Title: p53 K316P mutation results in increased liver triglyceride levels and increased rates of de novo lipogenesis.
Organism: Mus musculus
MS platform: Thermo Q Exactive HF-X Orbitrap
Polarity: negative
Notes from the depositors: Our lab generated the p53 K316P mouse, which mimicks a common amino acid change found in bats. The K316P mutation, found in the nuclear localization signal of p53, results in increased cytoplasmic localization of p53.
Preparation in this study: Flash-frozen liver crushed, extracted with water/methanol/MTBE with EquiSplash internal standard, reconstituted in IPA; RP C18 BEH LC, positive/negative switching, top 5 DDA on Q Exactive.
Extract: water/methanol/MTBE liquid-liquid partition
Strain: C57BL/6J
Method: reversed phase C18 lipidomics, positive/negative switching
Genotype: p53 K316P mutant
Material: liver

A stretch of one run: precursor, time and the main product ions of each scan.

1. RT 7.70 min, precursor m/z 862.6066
m/z  Rel. Int.
60.993  76
185.949  35
213.014  74
302.190  100
390.852  39
812.888  45

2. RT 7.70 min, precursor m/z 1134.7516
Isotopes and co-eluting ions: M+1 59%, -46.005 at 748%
m/z  Rel. Int.
222.100  54
238.060  49
243.187  56
302.189  100
332.194  60
522.489  48
563.852  48

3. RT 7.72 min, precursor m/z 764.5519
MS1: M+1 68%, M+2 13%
m/z  Rel. Int.
60.990  64
63.225  21
66.310  29
69.511  21
152.378  22
186.405  22
764.550  100

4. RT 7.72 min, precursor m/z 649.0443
m/z  Rel. Int.
53.968  19
60.989  31
109.063  19
211.045  21
367.013  30
399.794  23
435.018  27
525.385  20
582.679  22
635.269  21
649.044  100

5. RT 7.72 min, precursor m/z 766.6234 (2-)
m/z  Rel. Int.
59.158  58
60.991  100
116.028  57
119.878  57
142.510  59
151.755  64
173.056  64
275.043  62
308.722  65
634.612  65

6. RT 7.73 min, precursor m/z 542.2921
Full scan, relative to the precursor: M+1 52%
m/z  Rel. Int.
59.904  9
60.904  12
60.907  11
88.008  8
95.036  8
214.017  8
215.091  64
217.156  7
271.885  10
288.765  9
300.823  9
486.815  10
498.099  28
542.293  100

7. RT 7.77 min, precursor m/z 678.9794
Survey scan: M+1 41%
m/z  Rel. Int.
60.989  24
71.997  9
166.992  100
314.988  18

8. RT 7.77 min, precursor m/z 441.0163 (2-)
m/z  Rel. Int.
60.990  11
61.254  6
77.025  4
96.959  8
103.350  5
119.772  4
135.168  5
215.812  5
249.575  4
390.127  5
400.991  5
441.017  100

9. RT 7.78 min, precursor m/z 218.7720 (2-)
m/z  Rel. Int.
61.271  20
87.593  17
131.262  16
142.991  25
145.054  18
154.992  24
170.987  70
178.992  79
187.571  19
190.992  26
198.982  100
198.999  61

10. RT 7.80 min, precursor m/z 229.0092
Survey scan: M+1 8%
m/z  Rel. Int.
229.009  100

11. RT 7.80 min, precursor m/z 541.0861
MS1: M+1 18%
m/z  Rel. Int.
157.102  7
195.023  9
213.014  79
257.004  8
358.438  8
497.095  100

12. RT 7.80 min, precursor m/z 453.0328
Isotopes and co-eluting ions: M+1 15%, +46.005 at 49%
m/z  Rel. Int.
60.991  11
101.894  6
107.104  5
143.011  28
213.014  55
232.129  5
302.194  12
429.952  6
453.034  100

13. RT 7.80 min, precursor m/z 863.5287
m/z  Rel. Int.
60.987  100
213.014  95
302.233  83

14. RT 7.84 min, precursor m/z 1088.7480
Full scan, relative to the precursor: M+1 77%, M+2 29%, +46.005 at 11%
m/z  Rel. Int.
89.998  27
101.071  37
143.118  72
155.083  64
191.184  28
197.130  99
217.055  100
234.286  27
253.196  28
397.931  30
764.645  41
893.627  49
952.037  32
1088.752  53

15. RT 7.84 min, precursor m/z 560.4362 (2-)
m/z  Rel. Int.
59.236  13
60.696  18
63.578  12
85.821  14
87.451  14
92.704  13
96.949  13
147.778  12
172.218  14
217.326  24
217.350  31
403.136  14
560.437  100

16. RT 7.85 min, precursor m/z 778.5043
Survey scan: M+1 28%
m/z  Rel. Int.
60.986  100
556.580  47
627.223  52
635.538  50

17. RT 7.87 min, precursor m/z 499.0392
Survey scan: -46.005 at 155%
m/z  Rel. Int.
175.125  14
213.014  22
217.156  41
379.708  13
453.035  100

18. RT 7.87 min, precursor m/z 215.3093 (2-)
m/z  Rel. Int.
60.636  20
92.600  14
116.995  25
122.893  30
125.872  84
128.995  25
157.863  42
166.993  76
175.000  18
186.897  31
194.988  100
195.005  27
197.118  20
218.932  27
218.953  31

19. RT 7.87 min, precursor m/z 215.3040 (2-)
m/z  Rel. Int.
58.659  14
60.989  40
96.152  15
101.530  16
116.995  18
122.893  41
125.873  75
128.995  35
152.752  14
157.863  21
166.993  76
167.006  16
185.132  14
186.897  29
194.987  100
195.006  23

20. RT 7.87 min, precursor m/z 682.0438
m/z  Rel. Int.
60.986  66
85.113  34
453.034  100
682.044  47

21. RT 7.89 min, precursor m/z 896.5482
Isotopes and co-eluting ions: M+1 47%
m/z  Rel. Int.
65.983  100
66.081  90
67.718  86
81.445  90
126.968  89
189.350  92

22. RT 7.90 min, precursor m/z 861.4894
m/z  Rel. Int.
60.986  100
92.873  51
222.255  55
302.191  99
393.886  53
402.475  55
848.023  55

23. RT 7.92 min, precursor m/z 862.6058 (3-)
m/z  Rel. Int.
703.009  100

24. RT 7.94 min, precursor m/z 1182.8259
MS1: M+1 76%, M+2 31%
m/z  Rel. Int.
87.982  13
90.059  11
137.157  12
214.861  27
214.887  100
338.319  13
465.238  12
924.686  16

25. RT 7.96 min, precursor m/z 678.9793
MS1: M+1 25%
m/z  Rel. Int.
60.990  33
126.038  12
138.002  13
166.992  100
314.987  19
495.011  13
585.218  14

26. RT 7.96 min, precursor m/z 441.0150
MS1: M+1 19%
m/z  Rel. Int.
60.992  7
60.995  6
65.906  4
96.959  6
112.970  5
255.204  5
441.017  100

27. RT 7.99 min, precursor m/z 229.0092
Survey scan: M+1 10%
m/z  Rel. Int.
229.009  100

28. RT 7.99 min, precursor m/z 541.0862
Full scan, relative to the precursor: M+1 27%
m/z  Rel. Int.
132.148  6
195.023  8
213.014  66
497.096  100

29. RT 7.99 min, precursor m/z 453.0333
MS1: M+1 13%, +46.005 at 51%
m/z  Rel. Int.
60.999  13
66.022  7
143.011  36
213.014  57
298.898  8
302.242  26
453.035  100

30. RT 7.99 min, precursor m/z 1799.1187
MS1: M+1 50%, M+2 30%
m/z  Rel. Int.
332.174  62
537.784  54
713.240  100

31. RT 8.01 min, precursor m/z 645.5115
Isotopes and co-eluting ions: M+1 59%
m/z  Rel. Int.
59.013  100
60.989  52
60.993  29
65.978  22
94.063  21
123.909  23
191.953  23
194.148  23
429.127  22
479.898  24
481.941  27

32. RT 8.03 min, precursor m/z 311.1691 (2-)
m/z  Rel. Int.
53.716  1
60.990  3
62.412  1
62.818  1
81.486  1
112.600  1
114.544  1
129.325  1
183.011  10
184.019  2
244.983  1
290.984  7
311.169  100
314.757  1

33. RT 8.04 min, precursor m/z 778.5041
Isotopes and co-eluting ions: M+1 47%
m/z  Rel. Int.
60.991  100
63.079  44
74.385  47
77.857  47
154.516  49
236.363  45
270.343  72
324.599  52
353.487  54
459.006  61

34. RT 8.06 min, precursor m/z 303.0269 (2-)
m/z  Rel. Int.
56.099  10
60.989  13
60.992  17
83.623  11
149.003  11
216.990  36
244.936  11
254.987  15
257.021  100
262.994  18
271.368  11
282.982  39

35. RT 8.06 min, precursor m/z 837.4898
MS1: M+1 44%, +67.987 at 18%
m/z  Rel. Int.
60.986  30
60.989  23
279.233  100
302.188  43
402.965  21
669.439  23
758.075  23

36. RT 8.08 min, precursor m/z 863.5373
m/z  Rel. Int.
86.051  34
213.014  100
243.196  26
248.293  27

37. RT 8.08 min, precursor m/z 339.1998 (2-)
m/z  Rel. Int.
60.731  2
60.734  3
61.668  3
68.346  2
92.276  2
108.585  2
144.303  2
169.401  2
183.012  11
216.667  11
278.985  5
290.987  5
298.992  5
318.979  3
339.200  100

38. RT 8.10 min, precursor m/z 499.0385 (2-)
m/z  Rel. Int.
60.286  11
60.985  19
66.151  12
214.849  90
302.192  25
453.033  100
516.635  13

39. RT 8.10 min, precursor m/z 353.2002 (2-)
m/z  Rel. Int.
60.641  5
74.420  4
78.738  4
94.887  4
96.959  35
99.788  4
157.064  4
218.843  6
218.863  7
237.687  4
266.987  6
292.984  6
312.989  7
332.994  5
344.677  5
353.201  100

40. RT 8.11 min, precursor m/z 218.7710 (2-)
m/z  Rel. Int.
60.989  30
60.992  20
77.503  20
81.640  18
103.358  17
132.990  18
133.357  15
140.892  18
154.993  20
160.843  21
165.093  18
165.109  17
170.987  44
178.992  47
190.992  31
198.980  100
198.999  70
199.017  20
